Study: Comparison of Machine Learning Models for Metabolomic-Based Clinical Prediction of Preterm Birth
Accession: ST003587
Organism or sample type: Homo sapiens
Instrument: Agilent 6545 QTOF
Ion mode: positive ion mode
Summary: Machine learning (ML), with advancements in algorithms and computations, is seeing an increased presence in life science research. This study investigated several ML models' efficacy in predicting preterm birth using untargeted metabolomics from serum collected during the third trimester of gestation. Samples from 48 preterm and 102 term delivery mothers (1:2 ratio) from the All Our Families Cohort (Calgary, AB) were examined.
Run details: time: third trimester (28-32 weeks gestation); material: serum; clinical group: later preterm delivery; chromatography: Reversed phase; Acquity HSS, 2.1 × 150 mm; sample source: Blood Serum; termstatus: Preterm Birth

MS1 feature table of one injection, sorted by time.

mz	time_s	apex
305.208	604	7.0e2
604.905	604	9.0e2
359.217	604	5.8e2
467.260	605	9.5e2
457.306	605	7.5e2
140.068	605	2.0e3
343.223	605	1.0e3
466.321	605	6.6e2
603.297	606	2.9e3
526.302	606	1.2e3
808.474	606	1.1e3
522.795	606	1.1e3
580.290	606	1.9e3
524.800	606	1.3e3
799.979	606	8.6e2
767.493	606	7.2e2
459.246	606	6.6e2
280.171	606	6.6e2
276.633	607	1.2e3
269.643	607	8.4e2
762.978	607	2.4e3
295.643	607	1.2e3
296.145	607	1.2e3
534.292	607	1.2e3
618.245	607	7.3e2
356.526	607	6.6e2
277.631	607	6.1e2
805.465	607	5.7e2
297.146	607	3.9e3
524.298	607	2.4e3
913.604	607	8.4e2
595.255	607	7.2e2
800.481	607	7.1e2
796.971	607	6.5e2
298.144	608	1.6e3
313.669	608	6.2e2
526.803	608	6.0e2
587.311	608	9.5e2
540.318	608	1.6e3
790.994	608	1.0e3
604.300	609	6.6e2
98.984	609	1.7e3
310.185	609	8.4e2
598.269	609	5.9e2
292.654	609	2.0e3
597.280	609	1.1e3
445.312	609	1.1e3
582.892	609	9.3e2
267.171	610	4.0e3
312.229	610	1.1e3
635.433	611	4.4e3
140.068	611	2.2e3
341.207	611	6.1e2
585.370	612	2.8e3
605.327	612	6.7e2
869.578	612	1.1e3
365.192	613	9.5e2
393.187	613	6.5e2
490.634	613	5.7e2
349.161	613	1.3e3
636.435	613	1.3e3
583.394	613	6.2e2
702.443	613	6.0e2
361.160	613	7.0e2
563.859	614	2.2e3
443.806	614	1.2e3
321.240	614	1.0e3
475.959	614	6.6e2
366.299	614	1.7e3
545.339	614	6.2e2
319.223	614	1.9e3
552.365	614	6.2e2
563.357	615	3.9e3
544.336	615	2.1e3
280.654	615	1.8e3
561.381	615	7.7e2
265.215	617	7.5e2
560.879	617	1.2e3
204.138	618	2.1e3
825.552	618	1.5e3
421.793	618	9.1e2
293.207	618	1.2e3
349.197	618	4.6e3
125.986	618	2.1e3
680.430	618	9.7e2
214.216	618	8.2e2
372.273	619	9.8e2
709.468	619	6.2e2
424.271	619	4.1e3
243.135	619	7.7e2
826.555	619	6.0e2
271.166	619	7.4e2
530.352	619	6.1e2
538.866	620	1.4e3
665.442	620	8.9e2
658.417	620	1.5e3
480.307	621	4.2e3
502.288	621	1.0e3
621.416	621	1.6e3
259.631	621	9.3e2
178.088	622	1.1e3
446.608	622	5.9e2
658.919	622	1.0e3
460.277	622	7.1e2
591.406	622	2.9e3
194.593	622	2.5e3
438.296	622	2.4e3
399.174	622	7.4e2
572.435	622	6.0e2
277.213	622	5.9e2
331.187	623	3.3e3
577.391	623	2.8e3
461.283	623	7.1e2
333.166	623	6.4e2
249.184	623	1.3e3
528.409	624	9.0e2
531.351	624	2.3e3
285.153	624	1.7e3
263.198	624	1.1e3
548.377	624	1.0e3
513.340	624	7.3e2
569.299	624	7.2e2
365.135	625	9.5e2
517.354	625	8.5e2
402.258	625	2.5e3
285.203	625	1.2e3
532.353	625	6.5e2
576.408	625	8.1e2
484.382	626	1.2e3
508.338	626	7.6e2
781.526	626	2.2e3
289.641	626	2.1e3
247.226	626	1.1e3
290.638	626	8.8e2
292.284	626	6.9e2
308.278	626	6.7e2
516.853	627	1.4e3
520.334	627	9.9e2
140.068	627	1.7e3
104.107	627	1.6e3
440.357	627	8.6e2
533.148	627	8.5e2
336.309	627	8.1e2
612.322	627	7.7e2
606.305	627	7.5e2
291.251	627	6.4e2
331.223	627	4.3e3
636.404	627	2.1e3
70.991	627	1.3e3
633.926	627	7.9e2
623.297	627	7.4e2
396.330	627	7.1e2
317.208	628	7.9e2
352.304	628	6.9e2
502.325	628	7.8e2
629.313	628	6.0e2
354.299	628	5.8e2
482.359	629	3.1e3
327.249	629	1.3e3
545.378	629	1.2e3
480.343	629	2.4e3
504.345	630	1.8e3
315.134	630	1.7e3
277.179	630	7.1e2
203.107	630	6.2e2
459.293	630	1.2e3
161.096	630	1.2e3
476.319	630	1.0e3
259.649	630	7.3e2
199.093	630	9.4e2
260.657	630	8.5e2
249.124	630	7.2e2
57.069	630	6.4e2
575.332	631	1.3e3
486.327	631	7.5e2
498.321	631	7.5e2
614.391	632	2.6e3
494.840	632	1.6e3
547.380	633	1.7e3
254.247	633	8.2e2
611.913	633	8.1e2
737.500	633	2.9e3
614.893	633	1.6e3
380.245	633	7.6e2
321.239	633	5.8e2
497.819	634	2.4e3
283.223	634	1.1e3
345.202	634	1.1e3
738.504	635	1.1e3
303.231	635	1.1e3
140.951	636	7.4e2
91.504	636	3.4e3
592.378	637	3.1e3
493.312	637	6.5e2
590.401	637	7.0e2
593.381	638	8.0e2
405.259	638	7.6e2
367.186	638	6.1e2
317.208	638	2.1e3
399.198	638	1.6e3
361.233	638	7.8e2
449.286	638	7.2e2
236.164	638	1.5e3
709.451	638	6.5e2
475.806	639	2.2e3
199.093	639	2.1e3
472.827	639	1.2e3
262.143	639	2.2e3
399.249	639	2.1e3
589.900	639	9.1e2
161.096	639	6.9e2
296.152	639	6.6e2
178.580	640	3.4e3
101.949	640	1.2e3
323.197	640	6.6e2
927.620	640	5.7e2
464.312	640	1.5e3
480.631	641	7.3e2
465.955	641	6.6e2
142.976	641	1.0e3
335.217	641	6.5e2
283.224	642	1.4e3
687.438	642	8.0e2
570.365	643	3.1e3
693.474	643	2.6e3
567.887	643	1.2e3
91.008	644	9.7e2
450.814	644	1.1e3
883.594	644	6.8e2
503.354	644	6.3e2
371.275	644	9.1e2
373.233	645	7.6e2
571.368	645	7.5e2
331.187	646	6.8e2
453.292	646	3.7e3
124.964	646	9.0e2
568.389	646	6.2e2
281.172	647	1.7e3
335.124	647	1.8e3
157.083	647	9.3e2
454.294	648	6.0e2
567.348	648	7.5e2
367.187	648	1.2e3
343.223	648	8.9e2
548.352	649	3.6e3
665.425	650	1.2e3
545.874	650	1.0e3
508.374	650	9.4e2
295.166	651	1.7e3
665.927	651	7.9e2
409.197	651	2.4e3
549.356	652	7.2e2
431.279	653	2.3e3
428.801	653	7.2e2
649.448	653	1.6e3
643.412	653	1.6e3
314.304	654	1.3e3
431.780	654	1.1e3
331.186	654	8.6e2
495.292	655	3.8e3
839.568	655	9.5e2
329.207	655	8.7e2
140.068	655	8.3e2
269.246	655	8.3e2
524.363	655	6.9e2
341.127	655	6.1e2
90.976	655	5.8e2
695.395	655	1.0e3
643.913	655	9.7e2
339.157	655	3.0e3
369.127	655	1.3e3
239.131	655	7.0e2
526.339	656	3.1e3
523.861	656	9.9e2
383.203	656	7.1e2
280.160	657	1.6e3
526.841	657	1.7e3
409.197	658	2.0e3
411.092	658	1.7e3
205.085	658	1.1e3
363.110	658	1.1e3
200.083	658	1.4e3
57.069	658	7.9e2
298.130	658	7.0e2
527.342	658	6.5e2
380.100	658	6.1e2
179.570	659	1.0e3
209.069	659	6.8e2
317.114	659	6.2e2
591.406	661	1.1e3
621.399	661	1.8e3
331.187	661	4.4e3
795.542	662	1.2e3
618.921	662	5.9e2
353.207	663	1.7e3
547.380	663	1.5e3
409.265	663	1.4e3
501.848	663	9.2e2
605.421	663	7.7e2
504.326	664	3.1e3
503.354	664	2.5e3
327.228	665	1.6e3
331.223	665	1.8e3
502.350	665	6.2e2
459.328	666	3.5e3
596.908	666	7.5e2
350.325	667	5.9e2
599.386	668	1.9e3
297.239	668	1.3e3
186.583	668	9.2e2
599.887	669	1.2e3
201.976	670	1.3e3
694.445	671	5.8e2
479.835	672	8.4e2
361.176	672	2.1e3
482.315	672	3.2e3
577.874	673	1.3e3
751.516	673	9.7e2
545.307	673	5.7e2
574.895	674	7.3e2
301.213	674	7.0e2
483.319	674	5.9e2
577.373	675	1.8e3
299.198	675	6.2e2
373.234	676	1.4e3
349.176	676	1.7e3
672.432	676	8.7e2
391.186	677	1.0e3
457.822	677	5.8e2
385.168	678	6.2e2
439.187	679	1.2e3
211.112	679	7.0e2
460.299	681	1.7e3
321.239	682	7.0e2
555.360	682	1.8e3
460.801	682	9.9e2
650.420	683	8.0e2
552.882	683	6.4e2
111.020	684	7.5e2
707.489	684	6.6e2
649.447	685	7.6e2
361.176	685	2.0e3
313.213	687	3.5e3
327.228	687	1.9e3
605.421	687	1.2e3
723.426	688	8.7e2
350.304	688	5.7e2
533.347	688	1.5e3
524.369	689	1.0e3
628.406	689	9.1e2
561.395	690	1.4e3
353.172	690	8.2e2
530.869	690	6.3e2
315.228	690	1.0e3
325.212	690	6.5e2
517.369	691	1.2e3
628.908	692	5.9e2
438.286	692	1.0e3
473.343	694	1.2e3
429.317	694	1.0e3
203.971	696	6.4e2
325.198	696	2.5e3
512.502	697	2.0e3
313.213	697	8.4e2
606.394	697	7.5e2
511.835	697	8.3e2
511.333	698	1.3e3
331.223	699	9.9e2
425.213	699	6.2e2
228.232	700	1.1e3
311.218	701	1.2e3
429.317	705	7.2e2
341.265	705	1.2e3
385.291	705	7.3e2
315.228	706	3.5e3
199.169	707	2.4e3
111.117	707	1.9e3
332.278	707	1.4e3
584.381	707	7.5e2
489.320	708	8.0e2
303.230	710	6.7e2
313.233	710	2.0e3
359.150	710	1.0e3
336.310	710	8.9e2
297.239	711	2.3e3
146.980	712	3.8e3
562.367	713	6.8e2
279.231	715	6.1e2
103.955	715	2.3e3
335.151	715	2.3e3
496.362	716	1.0e3
466.533	716	2.2e3
473.286	716	1.6e3
355.281	719	1.3e3
105.953	719	1.0e3
311.254	719	2.1e3
663.463	720	5.9e2
540.533	721	3.2e3
619.438	721	8.7e2
489.353	721	1.9e3
